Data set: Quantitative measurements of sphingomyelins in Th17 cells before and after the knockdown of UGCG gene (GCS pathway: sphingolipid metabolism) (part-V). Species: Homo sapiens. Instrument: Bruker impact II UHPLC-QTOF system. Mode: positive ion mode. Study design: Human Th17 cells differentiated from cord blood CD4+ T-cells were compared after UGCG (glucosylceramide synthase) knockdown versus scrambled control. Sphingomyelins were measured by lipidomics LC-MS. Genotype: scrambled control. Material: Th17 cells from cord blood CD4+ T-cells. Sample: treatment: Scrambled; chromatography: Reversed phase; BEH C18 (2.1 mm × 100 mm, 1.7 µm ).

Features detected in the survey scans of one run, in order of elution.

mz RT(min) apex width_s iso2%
515.370 4.27 8.4e2 7 -
780.396 4.27 7.8e2 4 -
331.318 4.28 2.6e3 5 -
660.395 4.28 1.7e3 4 -
538.141 4.28 1.4e3 5 -
845.584 4.28 1.1e3 5 -
829.611 4.28 9.9e2 4 -
723.138 4.29 1.8e3 4 -
724.139 4.29 1.7e3 4 42
473.314 4.29 1.3e3 5 -
737.012 4.29 1.0e3 6 -
686.411 4.30 1.1e3 5 -
904.686 4.31 2.0e3 5 -
461.361 4.31 1.9e3 5 -
983.555 4.32 2.1e3 4 34
478.407 4.32 1.6e3 4 -
736.510 4.32 1.4e3 8 -
968.680 4.32 7.6e2 4 -
714.496 4.32 1.3e3 6 -
497.254 4.34 4.4e3 4 15
489.310 4.34 2.4e3 4 -
860.662 4.34 2.4e3 4 18
439.339 4.34 9.8e2 5 -
457.305 4.35 3.4e3 5 -
476.325 4.35 2.3e3 4 -
562.246 4.35 1.6e3 5 53
481.281 4.35 1.4e3 4 -
527.266 4.35 1.1e3 4 -
552.479 4.35 1.1e3 6 -
517.352 4.35 1.0e3 5 -
441.331 4.36 2.1e3 5 -
692.485 4.36 1.1e3 10 -
846.443 4.36 8.6e2 4 -
400.285 4.37 2.0e3 9 26
924.655 4.37 1.1e3 4 -
801.548 4.37 2.0e3 4 -
440.293 4.37 1.3e3 5 -
384.329 4.37 8.7e2 6 -
806.503 4.37 8.4e2 4 -
816.636 4.38 2.5e3 4 16
